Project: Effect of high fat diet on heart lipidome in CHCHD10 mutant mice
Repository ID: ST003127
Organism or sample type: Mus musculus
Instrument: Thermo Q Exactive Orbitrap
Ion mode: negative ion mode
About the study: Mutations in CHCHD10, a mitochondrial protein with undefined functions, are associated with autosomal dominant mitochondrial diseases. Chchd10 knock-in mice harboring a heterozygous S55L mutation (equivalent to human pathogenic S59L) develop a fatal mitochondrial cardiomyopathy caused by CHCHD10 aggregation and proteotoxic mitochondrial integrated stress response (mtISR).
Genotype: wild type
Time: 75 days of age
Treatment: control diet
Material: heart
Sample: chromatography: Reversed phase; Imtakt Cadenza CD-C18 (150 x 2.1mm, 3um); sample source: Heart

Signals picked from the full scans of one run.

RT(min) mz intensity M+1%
16.48 265.1476 4.5e4 -
16.50 208.6349 3.8e5 -
16.50 1572.1669 3.4e5 78
16.50 850.6258 2.8e5 -
16.50 1566.0723 2.6e5 116
16.50 902.5152 2.6e5 -
16.50 208.8857 1.5e5 -
16.50 772.6093 1.1e5 -
16.52 873.5497 3.3e5 49
16.54 781.6307 4.5e5 -
16.54 1529.1267 3.4e5 101
16.54 722.6136 3.4e5 39
16.54 207.6354 1.5e5 -
16.56 215.0096 2.5e5 -
16.56 805.5376 1.7e5 -
16.58 956.5181 2.7e5 82
16.58 827.1861 2.3e5 -
16.58 672.4695 1.7e5 -
16.58 206.7683 1.5e5 -
16.60 1558.1028 4.9e5 95
16.60 723.4967 4.1e5 -
16.60 1564.1995 4.0e5 123
16.60 910.5210 3.2e5 66
16.60 671.4661 2.4e5 -
16.60 1366.9774 2.1e5 -
16.61 759.5180 5.8e5 -
16.61 206.8938 3.0e5 -
16.61 940.5405 2.1e5 -
16.63 1584.1177 2.9e5 -
16.63 878.5316 2.5e5 -
16.63 767.5153 1.5e5 -
16.67 921.5687 3.5e5 -
16.67 213.8258 2.7e5 -
16.67 863.5561 2.4e5 -
16.69 221.5153 1.5e5 -
16.71 842.5475 4.9e5 -
16.71 221.6409 4.0e5 -
16.71 213.1469 1.0e5 -
16.73 869.5690 4.5e5 -
16.73 1193.7528 2.8e5 -
